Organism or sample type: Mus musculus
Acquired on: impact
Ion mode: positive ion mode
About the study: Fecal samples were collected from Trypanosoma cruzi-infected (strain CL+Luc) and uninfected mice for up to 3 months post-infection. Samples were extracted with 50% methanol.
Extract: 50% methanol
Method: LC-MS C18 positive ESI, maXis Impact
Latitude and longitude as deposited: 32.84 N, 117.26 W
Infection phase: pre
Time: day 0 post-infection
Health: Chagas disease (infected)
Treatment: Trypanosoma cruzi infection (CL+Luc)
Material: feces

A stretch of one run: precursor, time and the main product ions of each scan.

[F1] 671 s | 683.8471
389.2505 0.77
409.2658 0.73
438.2865 0.77
447.2910 0.99
467.3069 0.85
496.3286 0.60
505.3330 0.78
563.3726 0.73
621.4149 0.80
679.4567 1.00

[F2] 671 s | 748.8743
117.0938 1.00
157.1244 0.62
175.1358 0.66
389.2494 0.62
447.2893 0.65
475.3040 0.65
504.3257 0.67
563.3734 0.67
621.4122 0.64
679.4579 0.66

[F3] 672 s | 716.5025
117.0943 0.43
431.2836 0.38
621.4164 0.36
696.7075 0.40
709.4675 0.39
713.9736 0.50
714.2310 0.88
714.4800 1.00
714.7305 0.62
714.9829 0.43

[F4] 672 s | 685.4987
389.2514 0.75
409.2674 0.61
438.2879 0.77
447.2920 1.00
467.3092 0.62
496.3282 0.61
505.3335 0.85
563.3748 0.84
621.4163 0.85
679.4571 0.98

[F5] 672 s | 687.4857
389.2505 0.72
409.2672 0.89
438.2875 0.96
447.2923 1.00
467.3090 0.92
496.3298 0.67
505.3335 0.73
563.3751 0.75
621.4171 0.77
679.4577 0.91

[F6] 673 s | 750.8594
117.0945 0.86
417.2652 0.75
446.2857 0.85
447.2903 0.79
467.3085 0.66
475.3060 1.00
504.3254 0.69
505.3322 0.80
563.3740 0.70
737.4968 0.68

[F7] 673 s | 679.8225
117.0943 0.83
175.1355 0.63
389.2511 0.70
409.2674 0.51
438.2891 0.54
447.2925 1.00
467.3083 0.49
505.3333 0.90
563.3746 0.80
621.4177 0.81

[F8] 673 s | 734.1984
117.0942 0.90
175.1355 0.81
409.2653 0.81
438.2892 0.71
447.2928 0.73
482.3155 0.79
686.8013 0.82
687.1360 1.00
687.4711 0.76
731.1589 0.70

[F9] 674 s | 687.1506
389.2519 0.81
409.2682 0.87
438.2889 0.88
447.2935 1.00
467.3095 0.86
496.3304 0.70
505.3350 0.85
563.3746 0.75
621.4169 0.79
679.4593 1.00

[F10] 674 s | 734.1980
117.0951 0.95
175.1357 0.73
389.2509 0.69
453.2939 0.79
467.3098 0.74
482.3146 0.69
621.4212 0.69
686.8063 0.80
687.1377 1.00
687.4735 0.70

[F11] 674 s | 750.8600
117.0950 0.93
389.2506 0.78
417.2658 0.89
446.2875 0.95
447.2932 0.89
467.3069 0.77
475.3066 0.98
496.3310 0.79
504.3291 1.00
737.5026 0.82

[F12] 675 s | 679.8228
117.0945 0.76
175.1360 0.65
389.2516 0.67
409.2685 0.50
438.2903 0.59
447.2944 1.00
467.3091 0.50
505.3352 0.92
563.3756 0.86
621.4176 0.72

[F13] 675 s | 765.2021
117.0936 0.82
175.1355 0.71
409.2659 0.81
438.2870 0.82
447.2952 0.79
468.3041 0.90
526.3419 0.75
555.3627 0.78
563.3717 0.72
737.4999 1.00

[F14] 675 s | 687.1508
389.2518 0.78
409.2685 0.83
438.2895 0.91
447.2932 1.00
467.3102 0.86
496.3307 0.71
505.3345 0.82
563.3763 0.74
621.4169 0.83
679.4600 0.97

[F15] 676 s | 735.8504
117.0948 0.92
175.1363 0.73
409.2686 0.81
424.2736 0.85
438.2893 0.85
447.2936 0.85
453.2958 0.78
482.3156 1.00
511.3365 0.88
679.4601 0.79

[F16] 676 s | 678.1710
117.0952 0.60
389.2514 0.48
409.2704 0.46
438.2900 0.62
447.2936 0.70
467.3092 0.46
563.3772 0.52
674.6998 1.00
674.9491 0.74
675.2032 0.58

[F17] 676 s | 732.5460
117.0951 1.00
175.1365 0.69
409.2681 0.86
424.2737 0.79
447.2944 0.94
453.2939 0.84
482.3170 0.76
511.3346 0.76
540.3588 0.75
679.4644 0.74

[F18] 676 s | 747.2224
117.0943 0.93
175.1355 0.88
409.2689 0.97
446.2854 1.00
447.2910 0.88
475.3058 0.75
505.3353 0.75
563.3749 0.68
621.4188 0.74
679.4601 0.85

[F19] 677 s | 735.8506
117.0952 1.00
409.2687 0.80
424.2743 0.76
438.2899 0.83
447.2904 0.81
453.2944 0.82
467.3104 0.71
482.3131 0.79
505.3354 0.75
679.4603 0.85

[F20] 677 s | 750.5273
380.2477 0.72
409.2678 0.71
438.2896 0.80
446.2862 0.76
447.2932 0.74
467.3073 0.82
475.3079 0.75
504.3280 1.00
562.3713 0.70
737.4978 0.73

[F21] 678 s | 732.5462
117.0947 0.84
175.1355 0.84
409.2687 0.92
424.2740 0.85
438.2880 0.96
447.2939 1.00
453.2950 0.99
482.3152 1.00
511.3372 0.79
679.4583 0.79

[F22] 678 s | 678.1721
117.0953 0.41
389.2519 0.33
409.2695 0.35
438.2903 0.32
447.2946 0.61
563.3777 0.33
674.7000 0.99
674.9485 1.00
675.2043 0.74
675.4509 0.37

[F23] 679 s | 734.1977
117.0948 1.00
175.1369 0.80
419.2623 0.77
438.2906 0.66
447.2946 0.70
453.2950 0.80
482.3162 0.85
511.3360 0.73
679.4631 0.77
709.4734 0.65

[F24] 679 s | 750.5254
117.0956 0.05
175.1366 0.05
417.2649 0.05
446.2879 0.05
447.2935 0.06
475.3085 0.05
504.3267 0.05
505.3360 0.04
679.4623 0.05
750.5145 1.00

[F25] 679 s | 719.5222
117.0953 1.00
175.1362 0.60
402.2612 0.57
431.2818 0.67
433.2780 0.59
447.2931 0.69
467.3127 0.60
505.3369 0.63
563.3759 0.58
679.4603 0.71

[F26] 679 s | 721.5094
117.0951 0.75
409.2699 0.78
431.2823 0.77
433.2788 0.70
438.2918 0.68
447.2950 0.92
460.3029 0.77
467.3099 0.70
489.3228 1.00
518.3456 0.71

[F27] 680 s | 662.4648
117.0956 1.00
175.1372 0.60
446.2900 0.74
497.3260 0.63
512.3307 0.90
570.3771 0.73
659.4456 0.70
659.9396 0.68
660.1829 0.57
660.4353 0.72

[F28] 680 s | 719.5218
117.0953 1.00
175.1355 0.82
389.2536 0.76
402.2619 0.79
431.2815 0.75
447.2941 0.84
460.3033 0.73
467.3112 0.71
489.3231 0.76
505.3381 0.91

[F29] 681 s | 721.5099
117.0951 0.93
409.2696 0.76
431.2799 0.92
438.2911 0.79
447.2954 0.89
460.3031 1.00
467.3102 0.84
489.3227 0.89
496.3325 0.84
679.4615 0.84

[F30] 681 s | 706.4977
409.2692 0.29
447.2948 0.31
467.3114 0.27
563.3770 0.29
679.4615 0.27
686.8053 0.91
687.1393 1.00
687.4756 0.49
703.2262 0.27
703.4804 0.39

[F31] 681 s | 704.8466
438.2905 0.29
679.4621 0.29
686.8044 0.47
687.1417 0.42
701.4806 0.62
701.8147 1.00
702.1508 0.53
702.4810 0.28
702.9760 0.31
703.2261 0.36

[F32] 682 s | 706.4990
409.2676 0.65
438.2893 0.83
447.2928 0.65
467.3113 0.75
496.3311 0.60
679.4611 0.74
686.8041 1.00
687.1392 0.97
687.4732 0.67
703.4792 0.57

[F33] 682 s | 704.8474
438.2896 0.56
447.2932 0.54
467.3118 0.56
505.3333 0.58
621.4199 0.53
686.8043 0.63
701.4797 0.62
701.8145 1.00
702.1504 0.86
703.2242 0.64

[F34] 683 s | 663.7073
89.0640 0.93
99.0841 0.84
117.0939 0.97
133.0894 1.00
460.3025 0.86
467.3024 0.83
475.3065 0.95
489.3152 0.86
504.3239 0.92
540.3552 0.94

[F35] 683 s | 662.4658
115.0786 0.77
117.0943 0.87
133.0896 1.00
226.9538 0.88
395.2560 0.70
446.2944 0.69
460.2944 0.73
505.3312 0.72
533.3491 0.74
659.6927 0.79

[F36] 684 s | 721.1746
117.0950 1.00
402.2625 0.88
409.2696 0.77
431.2812 0.83
438.2903 1.00
447.2945 0.85
460.3036 0.84
467.3102 0.82
489.3237 0.92
505.3363 0.76

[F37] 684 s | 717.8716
117.0949 0.88
431.2826 0.89
433.2796 0.76
438.2909 0.79
447.2949 0.83
460.3041 0.98
489.3244 1.00
496.3334 0.82
505.3364 0.75
679.4637 0.92

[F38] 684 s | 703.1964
389.2532 0.71
409.2686 0.87
438.2901 0.97
447.2936 1.00
467.3118 0.75
496.3324 0.82
505.3365 0.68
563.3786 0.77
621.4212 0.77
679.4593 0.85

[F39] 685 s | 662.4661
89.0640 0.51
99.0856 0.63
117.0947 1.00
175.1367 0.51
226.9578 0.53
453.2951 0.57
489.3254 0.69
497.3201 0.50
511.3355 0.66
621.4198 0.53

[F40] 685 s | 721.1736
117.0953 0.05
409.2692 0.04
431.2834 0.05
438.2899 0.04
447.2943 0.04
460.3038 0.05
489.3232 0.04
665.4459 0.04
679.4620 0.04
721.1636 1.00

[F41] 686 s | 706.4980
409.2704 0.09
438.2907 0.09
447.2956 0.09
467.3120 0.07
496.3315 0.08
505.3356 0.07
563.3790 0.06
621.4201 0.07
679.4613 0.08
706.4883 1.00

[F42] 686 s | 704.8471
389.2532 0.77
409.2696 0.78
438.2906 0.95
447.2943 1.00
467.3118 0.80
496.3331 0.82
505.3368 0.82
563.3788 0.82
621.4181 0.84
679.4621 0.95

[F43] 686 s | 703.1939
409.2699 0.77
438.2898 0.92
447.2950 1.00
467.3114 0.93
496.3327 0.79
505.3364 0.92
525.3531 0.71
563.3780 0.72
621.4189 0.74
679.4638 0.78

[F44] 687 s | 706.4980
389.2537 0.07
409.2715 0.08
438.2903 0.08
447.2948 0.08
467.3118 0.08
496.3326 0.06
505.3374 0.07
621.4206 0.06
679.4627 0.08
706.4883 1.00

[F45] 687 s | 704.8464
389.2537 0.65
409.2704 0.67
438.2906 0.88
447.2962 1.00
467.3121 0.83
496.3317 0.69
505.3365 0.76
563.3782 0.69
621.4202 0.79
679.4614 0.85

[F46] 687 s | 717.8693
117.0949 0.86
402.2628 0.96
431.2827 0.98
438.2899 1.00
447.2946 1.00
460.3048 0.86
467.3130 0.85
489.3253 0.97
505.3351 0.88
679.4619 0.90

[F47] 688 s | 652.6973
115.0780 0.04
117.0945 0.04
133.0899 0.05
460.2935 0.04
490.3182 0.05
496.3319 0.05
518.3426 0.04
533.3525 0.04
554.3705 0.04
652.6883 1.00

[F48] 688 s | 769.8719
117.0936 0.04
175.1363 0.05
438.2913 0.04
446.2888 0.04
447.2938 0.05
475.3092 0.04
504.3339 0.04
563.3798 0.04
721.1622 0.04
769.8630 1.00

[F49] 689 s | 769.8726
117.0959 0.05
175.1376 0.04
446.2897 0.04
447.2932 0.04
467.3143 0.04
475.3110 0.05
504.3318 0.04
533.3534 0.04
737.5044 0.04
769.8633 1.00

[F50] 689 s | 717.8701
117.0954 0.90
402.2618 0.80
431.2812 1.00
433.2803 0.79
438.2898 0.79
447.2962 0.85
460.3033 0.92
467.3131 0.78
489.3259 0.86
679.4626 0.85

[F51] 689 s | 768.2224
117.0948 1.00
175.1367 0.73
438.2912 0.66
447.2943 0.70
504.3260 0.65
563.3796 0.56
621.4222 0.62
720.8301 0.54
721.1671 0.62
737.5024 0.68

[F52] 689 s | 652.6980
389.2528 0.04
433.2805 0.04
496.3329 0.05
498.3189 0.04
525.3575 0.06
547.3615 0.05
554.3727 0.04
567.3400 0.04
605.4070 0.04
652.6901 1.00

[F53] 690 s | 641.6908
133.0900 0.05
409.2719 0.05
460.3062 0.04
467.3134 0.04
482.3157 0.04
496.3345 0.04
511.3392 0.04
540.3571 0.05
569.3757 0.04
641.6826 1.00

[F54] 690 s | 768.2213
99.0849 0.66
117.0949 1.00
175.1366 0.77
233.1778 0.64
409.2701 0.64
447.2953 0.79
475.3085 0.76
621.4205 0.69
679.4634 0.65
737.5048 0.66

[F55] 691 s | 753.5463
117.0952 0.55
157.1260 0.49
175.1369 0.49
424.2755 0.47
438.2941 0.49
706.1559 1.00
706.4879 0.92
706.8224 0.60
737.5045 0.46
750.5157 0.47

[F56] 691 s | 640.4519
89.0651 0.69
117.0949 0.88
133.0914 0.68
380.7498 0.61
389.2404 0.72
438.2889 0.80
447.2921 0.59
467.3075 1.00
496.3286 0.90
637.4215 0.59

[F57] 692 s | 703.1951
389.2531 0.71
409.2701 0.85
438.2906 0.93
447.2948 1.00
467.3123 0.93
496.3338 0.84
505.3369 0.74
563.3789 0.71
621.4213 0.77
679.4631 0.88

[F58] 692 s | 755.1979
117.0956 0.05
424.2771 0.05
438.2910 0.05
453.2951 0.06
482.3198 0.06
706.1552 0.07
706.4880 0.10
706.8231 0.07
737.5016 0.05
755.1871 1.00

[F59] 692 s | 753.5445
117.0946 0.65
175.1362 0.57
419.2657 0.58
438.2920 0.69
447.2941 0.57
453.2939 0.65
467.3132 0.63
706.1547 0.69
706.4874 1.00
706.8239 0.72

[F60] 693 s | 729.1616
706.1540 0.95
706.4891 1.00
706.8228 0.64
707.1580 0.30
707.4916 0.14
707.8268 0.03
725.4987 0.11
725.8362 0.13
726.1692 0.07
726.5072 0.07

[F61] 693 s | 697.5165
117.0954 1.00
389.2549 0.75
409.2701 0.80
438.2916 0.86
447.2940 0.90
467.3151 0.78
496.3329 0.70
505.3359 0.65
563.3779 0.69
621.4233 0.61

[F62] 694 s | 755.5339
117.0955 0.88
409.2704 0.74
424.2752 0.76
438.2919 0.75
453.2974 0.96
467.3120 0.73
482.3165 0.85
496.3343 0.70
706.4880 1.00
706.8246 0.81

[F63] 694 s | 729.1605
706.1555 0.93
706.4897 1.00
706.8235 0.66
707.1584 0.34
707.4932 0.15
725.5005 0.23
725.8328 0.30
726.1699 0.21
726.5019 0.08
727.4792 0.05

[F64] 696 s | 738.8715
117.0950 0.71
175.1383 0.80
402.2628 0.77
409.2713 0.70
447.2931 0.70
467.3146 0.79
720.8236 0.78
735.5068 0.69
735.8380 1.00
736.1718 0.76

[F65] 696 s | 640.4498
380.2509 0.80
409.2651 1.00
438.2918 0.88
447.2990 0.67
467.3077 0.63
496.3300 0.82
496.8298 0.81
525.3538 0.62
581.3517 0.66
612.4156 0.65

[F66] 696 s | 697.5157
117.0956 0.88
175.1364 0.79
380.2501 0.50
389.2523 0.59
409.2703 0.49
438.2920 0.67
447.2951 1.00
467.3091 0.68
505.3372 0.61
621.4157 0.51

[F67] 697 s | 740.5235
117.0952 1.00
175.1358 0.74
389.2521 0.62
431.2797 0.85
438.2932 0.78
460.3020 0.65
467.3104 0.67
489.3216 0.83
518.3434 0.76
737.5029 0.82

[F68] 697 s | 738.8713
117.0948 0.98
175.1361 0.77
409.2685 0.79
431.2830 0.76
447.2932 1.00
460.3035 0.83
467.3082 0.74
489.3254 0.87
563.3785 0.76
679.4651 0.75

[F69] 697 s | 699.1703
117.0952 0.81
389.2520 0.88
409.2703 0.67
447.2946 1.00
467.3117 0.80
496.3311 0.78
505.3355 0.87
563.3786 0.80
621.4215 0.85
679.4619 0.77

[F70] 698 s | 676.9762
117.0939 0.95
175.1358 0.69
381.2386 0.66
417.2643 1.00
468.3013 0.93
496.3302 0.84
533.3486 0.84
591.3837 0.67
674.4534 0.87
675.4499 0.66

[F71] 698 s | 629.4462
226.9556 1.00
409.7672 0.75
431.2882 0.61
438.2917 0.69
438.7935 0.69
467.3090 0.68
489.3203 0.66
496.3355 0.63
512.3200 0.54
525.8632 0.63

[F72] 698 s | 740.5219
117.0949 0.85
389.2528 0.74
409.2708 0.83
431.2793 0.71
438.2913 1.00
447.2949 0.87
489.3232 0.84
496.3330 0.84
505.3359 0.73
737.5059 0.92

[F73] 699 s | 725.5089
409.2697 0.11
438.2911 0.11
467.3116 0.10
554.3751 0.09
679.4608 0.10
706.1528 0.35
706.4860 0.34
706.8224 0.18
707.1548 0.09
725.4995 1.00

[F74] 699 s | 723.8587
438.2894 0.27
467.3110 0.27
496.3298 0.25
679.4622 0.29
706.1522 0.42
706.4869 0.42
720.8275 0.81
721.1621 1.00
721.5002 0.75
721.8287 0.28

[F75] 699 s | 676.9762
117.0946 1.00
175.1387 0.77
410.2657 0.89
468.3041 0.99
490.3161 0.74
525.3537 0.66
526.3440 0.67
555.3603 0.81
584.3889 0.71
675.4500 0.99

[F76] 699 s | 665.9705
133.0907 0.44
226.9529 0.54
467.3065 0.50
475.3061 0.44
504.3291 0.48
526.3478 0.47
562.3690 0.51
577.3769 0.45
663.4355 1.00
663.6964 0.89

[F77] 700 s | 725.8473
409.2678 0.58
438.2914 0.76
447.2929 0.68
467.3095 0.69
496.3324 0.69
525.3510 0.54
679.4628 0.53
706.1512 1.00
706.4844 0.91
706.8213 0.60

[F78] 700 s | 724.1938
438.2915 0.67
447.2941 0.66
467.3113 0.63
496.3309 0.60
505.3351 0.58
706.1534 0.80
706.4866 0.83
720.8280 0.67
721.1629 1.00
721.4935 0.62

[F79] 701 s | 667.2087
117.0937 0.77
226.9546 0.81
417.2674 0.75
446.2850 0.94
453.2928 0.78
482.3130 0.82
504.3309 0.75
533.3521 0.93
562.3707 0.80
591.3917 1.00

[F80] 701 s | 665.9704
117.0949 0.93
226.9538 1.00
388.2470 0.67
417.2664 0.81
490.3110 0.66
497.3238 0.77
533.3490 0.78
562.3688 0.79
663.4431 0.68
663.6929 0.86

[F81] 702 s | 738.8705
117.0947 0.90
409.2698 0.79
431.2809 0.87
433.2773 0.80
438.2874 0.88
447.2936 1.00
460.3039 0.86
489.3230 0.74
621.4180 0.76
736.7405 0.81

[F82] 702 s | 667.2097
117.0941 0.58
158.9674 0.61
175.1348 0.65
226.9536 1.00
417.2658 0.74
424.2690 0.78
446.2863 0.78
504.3275 0.74
533.3486 0.60
548.3534 0.61

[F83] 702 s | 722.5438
389.2517 0.67
409.2687 0.76
438.2891 1.00
447.2938 0.80
467.3097 0.83
496.3299 0.74
505.3372 0.63
525.3547 0.70
563.3773 0.51
679.4605 0.68

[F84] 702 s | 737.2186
117.0942 0.75
409.2691 0.70
431.2821 0.84
438.2877 1.00
447.2953 0.77
460.3029 0.82
467.3093 0.72
489.3237 0.71
518.3448 0.70
723.4841 0.65

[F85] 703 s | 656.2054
226.9552 0.64
395.2492 0.72
424.2720 0.66
453.2941 0.64
482.3134 1.00
569.3827 0.67
577.3704 0.64
598.4041 0.64
652.6866 0.78
652.9465 0.71

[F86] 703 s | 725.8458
389.2524 0.76
409.2697 0.86
438.2909 0.86
447.2940 0.82
467.3119 1.00
496.3305 0.87
525.3536 0.75
563.3774 0.65
621.4187 0.65
679.4631 0.80

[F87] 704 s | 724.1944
409.2690 0.99
438.2911 0.96
447.2934 1.00
467.3121 0.96
496.3320 0.96
505.3352 0.91
525.3520 0.80
563.3768 0.83
621.4179 0.88
679.4622 0.89

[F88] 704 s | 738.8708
117.0950 1.00
175.1369 0.70
433.2799 0.70
447.2951 0.76
460.3037 0.76
467.3087 0.73
489.3266 0.80
496.3303 0.67
547.3635 0.65
736.9946 0.64

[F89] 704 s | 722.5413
380.2489 0.65
389.2523 0.70
409.2683 0.87
438.2891 1.00
447.2940 0.81
467.3108 0.96
496.3315 0.83
505.3355 0.76
563.3764 0.62
679.4595 0.81

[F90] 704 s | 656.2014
216.9253 0.70
395.2559 0.90
439.2851 0.74
446.2860 0.90
475.3081 1.00
489.3264 0.71
504.3277 0.72
511.3314 0.82
533.3480 0.83
569.3770 0.79

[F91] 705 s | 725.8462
380.2481 0.64
409.2690 0.88
438.2896 1.00
447.2926 0.80
467.3102 0.96
496.3309 0.79
505.3356 0.71
525.3522 0.66
621.4187 0.64
679.4597 0.71

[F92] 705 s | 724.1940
389.2529 0.65
409.2679 0.83
438.2882 0.90
447.2940 1.00
467.3107 0.93
496.3316 0.81
505.3353 0.79
563.3758 0.79
621.4165 0.73
679.4598 0.87

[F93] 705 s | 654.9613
446.2852 0.83
447.2884 0.50
475.3063 0.56
482.3158 0.56
496.3257 0.58
511.3362 0.64
554.3760 0.50
651.4397 0.53
652.4335 1.00
652.6834 0.67

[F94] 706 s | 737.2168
117.0955 0.89
409.2691 0.89
431.2802 0.88
438.2888 0.96
447.2926 0.86
460.3023 1.00
489.3231 0.89
505.3333 0.87
547.3635 0.79
723.4855 0.78

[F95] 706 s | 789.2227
99.0847 0.64
117.0948 0.63
417.2644 0.49
438.2904 0.56
467.3122 0.53
475.3031 0.70
725.8314 0.55
740.1741 0.69
740.5065 1.00
740.8458 0.51

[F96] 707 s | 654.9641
409.2649 0.80
410.2601 0.74
453.2938 0.69
460.2979 0.74
482.3161 0.73
496.3284 0.72
504.3289 1.00
533.3480 0.76
569.3785 0.82
621.4158 0.69

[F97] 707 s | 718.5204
117.0949 0.86
389.2512 0.77
409.2682 0.87
438.2869 0.93
447.2940 1.00
467.3101 0.93
496.3309 0.75
505.3354 0.97
621.4180 0.87
679.4584 0.70

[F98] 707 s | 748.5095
725.4965 0.88
725.8309 1.00
726.1644 0.71
726.4977 0.34
726.8347 0.16
727.1691 0.04
744.8395 0.07
745.1730 0.05
745.5072 0.05
745.8408 0.03

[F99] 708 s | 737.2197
117.0944 1.00
175.1365 0.68
402.2587 0.64
409.2683 0.67
431.2795 0.86
438.2874 0.74
447.2920 0.77
460.3016 0.77
467.3091 0.84
489.3211 0.64

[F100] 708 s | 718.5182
117.0945 0.69
389.2502 0.72
409.2677 0.81
438.2876 0.85
447.2907 1.00
467.3095 0.97
505.3333 0.86
525.3497 0.68
563.3745 0.69
679.4553 0.83

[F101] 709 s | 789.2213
438.2883 0.96
446.2877 0.81
447.2919 0.92
475.3030 1.00
504.3264 0.86
505.3284 0.77
562.3650 0.87
621.4211 0.73
725.8250 1.00
740.5076 0.77

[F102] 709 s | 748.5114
725.4943 0.97
725.8285 1.00
726.1633 0.67
726.4985 0.37
726.8322 0.15
727.1694 0.05
744.8371 0.07
745.1720 0.08
745.5027 0.05
745.8403 0.04

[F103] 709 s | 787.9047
99.0845 0.92
117.0945 0.92
175.1362 0.92
417.2656 0.87
438.2901 1.00
467.3055 0.83
505.3341 0.86
533.3478 0.84
562.3698 0.93
621.4195 0.84

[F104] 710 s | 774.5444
117.0946 0.33
175.1339 0.31
409.2688 0.30
424.2720 0.32
482.3111 0.32
540.3584 0.31
725.4954 0.75
725.8284 1.00
726.1630 0.67
737.5017 0.29

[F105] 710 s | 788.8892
115.0794 0.77
388.2427 1.00
405.2434 0.79
409.2684 0.87
438.2867 0.78
446.2842 0.92
475.3034 0.79
533.3416 0.87
737.4999 0.81
740.4997 0.87

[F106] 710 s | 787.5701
117.0934 1.00
157.1262 0.88
175.1354 0.89
186.1262 0.80
446.2843 0.89
475.3022 0.68
504.3290 0.88
505.3348 0.73
525.3510 0.72
533.3434 0.75

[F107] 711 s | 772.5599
117.0952 0.46
175.1340 0.36
424.2720 0.34
453.2921 0.37
511.3353 0.37
725.4936 1.00
725.8301 0.93
726.1621 0.75
726.5001 0.33
767.5131 0.32

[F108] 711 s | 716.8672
409.2660 0.55
438.2870 0.47
447.2897 0.46
467.3102 0.50
496.3286 0.52
505.3306 0.46
714.4707 0.65
714.7238 1.00
714.9749 0.87
715.2255 0.64

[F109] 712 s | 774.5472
117.0945 0.48
424.2738 0.46
438.2895 0.37
453.2932 0.47
467.3097 0.50
482.3162 0.44
511.3371 0.49
725.4953 0.70
725.8333 1.00
726.1677 0.79

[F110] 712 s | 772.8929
117.0952 0.29
424.2742 0.34
447.2943 0.25
453.2935 0.31
511.3335 0.31
569.3808 0.25
725.4983 0.62
725.8332 1.00
726.1677 0.60
726.5008 0.25

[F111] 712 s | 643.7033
389.2496 0.32
438.2873 0.43
446.2871 0.37
460.2989 0.38
496.3248 0.32
577.3744 0.41
599.3806 0.32
640.4124 0.93
640.9099 1.00
641.4199 0.49

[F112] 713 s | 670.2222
226.9521 0.07
655.9462 0.08
656.1884 0.05
656.4421 0.07
666.9460 0.42
667.1989 1.00
667.4487 0.69
667.6982 0.43
667.9497 0.22
668.1976 0.05

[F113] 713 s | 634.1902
87.0486 0.13
89.0679 0.13
158.9681 0.34
226.9553 1.00
409.2728 0.11
424.2731 0.16
438.2942 0.13
569.3792 0.12
631.4099 0.46
632.4066 0.11

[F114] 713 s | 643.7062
402.2602 0.38
438.2885 0.50
467.3123 0.48
489.3244 0.41
496.3316 0.59
525.3533 0.41
554.3745 0.44
599.3934 0.38
640.4117 1.00
640.9093 0.91

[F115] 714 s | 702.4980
117.0948 0.37
158.9688 0.39
175.1377 0.44
226.9541 1.00
409.2685 0.36
563.3796 0.35
681.9565 0.38
698.9522 0.41
699.4584 0.40
699.9530 0.43

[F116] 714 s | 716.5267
117.0953 0.30
175.1363 0.23
409.2695 0.38
438.2896 0.36
447.2942 0.24
467.3121 0.27
496.3318 0.26
714.4796 0.54
714.7275 1.00
714.9783 0.75

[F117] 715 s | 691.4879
117.0950 0.62
226.9535 0.48
417.2701 0.63
467.3110 0.48
475.3086 0.53
482.3142 0.64
563.3602 0.51
688.9626 0.51
689.2098 1.00
689.4525 0.74

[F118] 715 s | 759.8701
380.2502 0.71
431.2802 1.00
447.2943 0.83
460.3001 0.89
467.3106 0.58
489.3243 0.81
496.3361 0.61
525.3507 0.67
723.4890 0.60
740.5073 0.83
